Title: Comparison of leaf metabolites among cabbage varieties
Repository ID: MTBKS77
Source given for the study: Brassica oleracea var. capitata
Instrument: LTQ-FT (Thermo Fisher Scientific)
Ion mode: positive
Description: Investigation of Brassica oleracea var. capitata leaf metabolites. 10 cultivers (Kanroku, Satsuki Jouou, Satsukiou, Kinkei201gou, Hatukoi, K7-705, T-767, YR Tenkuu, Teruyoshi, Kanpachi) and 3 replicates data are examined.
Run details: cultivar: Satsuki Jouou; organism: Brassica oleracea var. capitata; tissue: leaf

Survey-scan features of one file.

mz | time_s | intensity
1125.724 | 2609 | 7.8e3
592.501 | 2611 | 2.0e4
617.381 | 2611 | 1.4e4
389.112 | 2611 | 9.2e3
597.487 | 2613 | 1.9e4
540.603 | 2613 | 9.3e3
1102.637 | 2615 | 8.9e3
699.459 | 2615 | 7.5e3
223.621 | 2617 | 1.0e4
1139.575 | 2617 | 9.1e3
198.185 | 2617 | 6.3e3
707.450 | 2619 | 1.6e4
609.237 | 2619 | 8.1e3
1123.535 | 2619 | 7.1e3
309.997 | 2623 | 2.4e4
745.502 | 2623 | 1.0e4
726.376 | 2623 | 9.9e3
835.489 | 2623 | 6.3e3
382.029 | 2625 | 2.9e4
810.842 | 2625 | 6.6e3
381.035 | 2626 | 4.1e4
724.456 | 2626 | 1.0e4
758.571 | 2626 | 1.0e4
223.616 | 2626 | 9.1e3
1495.733 | 2628 | 1.6e4
545.944 | 2628 | 1.3e4
833.473 | 2628 | 8.1e3
693.449 | 2630 | 3.1e4
551.351 | 2630 | 3.1e4
309.997 | 2630 | 2.5e4
834.472 | 2630 | 1.1e4
249.206 | 2632 | 1.6e4
235.165 | 2632 | 1.0e4
311.994 | 2632 | 8.8e3
308.000 | 2638 | 3.1e4
377.046 | 2638 | 9.0e3
933.611 | 2638 | 6.9e3
381.035 | 2640 | 4.0e4
739.455 | 2640 | 7.9e3
1316.740 | 2640 | 7.4e3
1118.795 | 2642 | 1.1e4
378.048 | 2642 | 9.3e3
612.289 | 2642 | 9.2e3
669.449 | 2644 | 1.5e4
1102.618 | 2644 | 1.1e4
253.086 | 2646 | 1.7e4
608.267 | 2646 | 9.3e3
834.480 | 2646 | 5.4e3
758.496 | 2648 | 1.3e4
701.438 | 2648 | 1.1e4
711.488 | 2648 | 9.9e3
236.186 | 2648 | 9.5e3
1120.662 | 2648 | 9.4e3
1125.609 | 2648 | 9.1e3
235.165 | 2648 | 7.2e3
480.157 | 2650 | 1.9e4
224.185 | 2650 | 1.1e4
709.447 | 2650 | 1.0e4
540.928 | 2650 | 8.1e3
1146.753 | 2654 | 1.0e4
609.238 | 2654 | 9.6e3
266.232 | 2656 | 3.3e4
382.029 | 2656 | 2.9e4
610.273 | 2656 | 1.2e4
556.172 | 2656 | 1.1e4
614.475 | 2656 | 9.9e3
1101.765 | 2656 | 8.4e3
1119.768 | 2656 | 8.1e3
1140.585 | 2656 | 6.9e3
1315.739 | 2658 | 1.9e4
728.366 | 2658 | 1.7e4
955.672 | 2658 | 9.7e3
1123.716 | 2660 | 3.1e4
613.504 | 2660 | 1.8e4
376.022 | 2660 | 1.6e4
777.543 | 2660 | 1.5e4
236.177 | 2660 | 1.3e4
708.433 | 2660 | 1.0e4
664.465 | 2660 | 8.0e3
612.208 | 2662 | 1.0e4
198.185 | 2662 | 7.7e3
381.026 | 2662 | 6.9e3
551.853 | 2664 | 2.1e4
937.567 | 2664 | 1.7e4
249.206 | 2664 | 1.6e4
937.533 | 2664 | 1.4e4
1278.706 | 2664 | 1.4e4
975.545 | 2664 | 1.4e4
956.562 | 2664 | 1.1e4
308.000 | 2666 | 2.9e4
463.130 | 2666 | 2.7e4
595.472 | 2666 | 2.5e4
555.174 | 2666 | 1.6e4
614.461 | 2666 | 1.6e4
955.647 | 2666 | 1.5e4
959.570 | 2667 | 3.4e4
605.381 | 2667 | 1.6e4
811.401 | 2667 | 1.4e4
717.471 | 2667 | 1.0e4
613.439 | 2667 | 9.8e3
